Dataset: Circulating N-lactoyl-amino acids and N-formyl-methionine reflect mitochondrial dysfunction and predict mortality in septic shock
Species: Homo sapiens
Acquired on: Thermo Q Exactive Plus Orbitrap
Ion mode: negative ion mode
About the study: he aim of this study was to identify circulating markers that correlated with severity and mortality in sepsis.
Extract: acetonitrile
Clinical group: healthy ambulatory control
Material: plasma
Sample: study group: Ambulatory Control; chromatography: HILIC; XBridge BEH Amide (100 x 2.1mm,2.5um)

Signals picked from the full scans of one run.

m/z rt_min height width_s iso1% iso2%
128.047 3.77 8.1e4 7 - -
190.018 3.77 7.3e4 6 - -
175.025 3.77 6.7e4 15 - -
127.040 3.77 4.0e4 15 - -
241.965 3.77 3.5e4 20 - -
241.120 3.79 4.1e5 15 9 -
230.997 3.79 3.2e5 5 - -
312.909 3.79 2.5e5 9 22 -
100.004 3.79 1.8e5 14 - -
113.024 3.79 1.6e5 15 - -
208.062 3.79 1.0e5 11 - -
157.087 3.79 1.0e5 31 - -
356.916 3.79 8.8e4 26 - -
171.103 3.79 7.8e4 40 - -
243.160 3.79 7.4e4 11 - -
311.912 3.79 6.6e4 14 - -
380.906 3.79 6.4e4 7 - -
220.887 3.79 6.4e4 19 - -
305.055 3.79 6.1e4 9 - -
300.968 3.79 6.1e4 12 - -
277.942 3.79 6.1e4 17 - -
136.052 3.79 5.5e4 16 - -
93.035 3.79 5.3e4 14 - -
479.229 3.79 5.2e4 7 - -
171.139 3.79 4.8e4 20 - -
96.960 3.79 4.6e4 7 - -
358.913 3.79 4.4e4 10 - -
102.038 3.79 4.3e4 30 - -
267.035 3.79 4.2e4 19 - -
102.056 3.79 3.4e4 5 - -
216.981 3.81 3.9e5 9 - -
305.034 3.81 3.5e5 5 - -
159.030 3.81 1.6e5 10 - -
325.166 3.81 1.4e5 7 - -
236.103 3.81 1.0e5 9 - -
289.189 3.81 9.8e4 7 - -
143.131 3.81 9.4e4 6 - -
327.163 3.81 8.8e4 7 - -
92.925 3.81 7.1e4 15 - -
187.121 3.81 6.5e4 6 - -
102.064 3.81 6.3e4 22 - -
125.900 3.81 5.2e4 5 - -
336.899 3.81 4.9e4 5 - -
130.087 3.81 4.7e4 13 - -
359.152 3.81 4.2e4 7 - -
110.036 3.81 4.0e4 18 - -
134.036 3.81 3.6e4 30 - -
100.023 3.83 5.6e5 6 - -
208.935 3.83 4.7e5 9 - -
300.019 3.83 3.2e5 6 - -
261.088 3.83 3.2e5 6 - -
210.932 3.83 2.0e5 11 - -
495.224 3.83 1.3e5 6 - -
242.044 3.83 1.0e5 7 - -
92.931 3.83 6.0e4 9 - -
217.108 3.83 5.8e4 9 - -
273.146 3.83 5.4e4 5 - -
347.148 3.83 4.1e4 5 - -
223.028 3.83 3.7e4 8 - -
156.912 3.83 3.4e4 16 - -
246.992 3.85 7.1e5 6 - -
144.013 3.85 3.2e5 6 - -
238.913 3.85 2.7e5 6 - -
159.939 3.85 2.1e5 5 - -
234.931 3.85 1.6e5 40 - -
401.182 3.85 1.3e5 5 - -
253.942 3.85 1.2e5 40 - -
181.072 3.85 1.2e5 9 - -
117.929 3.85 1.1e5 30 - -
248.064 3.85 1.1e5 10 - -
229.119 3.85 1.1e5 6 - -
173.968 3.85 9.9e4 16 - -
291.084 3.85 6.0e4 6 - -
132.946 3.85 5.5e4 10 - -
395.128 3.85 5.5e4 9 - -
158.871 3.85 5.1e4 14 - -
144.103 3.85 4.8e4 5 - -
114.934 3.85 4.7e4 16 - -
314.151 3.85 4.5e4 6 - -
209.934 3.85 4.1e4 15 - -
269.067 3.87 7.4e5 4 - -
166.835 3.87 7.0e5 9 - -
252.942 3.87 7.0e5 41 - -
135.895 3.87 6.4e5 9 7 30
213.017 3.87 4.1e5 8 - -
343.995 3.87 3.9e5 7 - -
174.964 3.87 3.7e5 14 13 43
220.971 3.87 3.1e5 11 - -
132.900 3.87 2.9e5 9 - -
168.832 3.87 2.8e5 9 - -
254.939 3.87 2.7e5 12 - -
224.028 3.87 2.7e5 9 - -
115.015 3.87 2.5e5 14 - -
195.906 3.87 1.8e5 10 - -
371.105 3.87 1.6e5 8 - -
251.945 3.87 1.5e5 41 - -
222.968 3.87 1.4e5 11 - -
200.986 3.87 1.3e5 9 - -
171.832 3.87 1.3e5 13 - -
161.842 3.87 1.2e5 11 - -
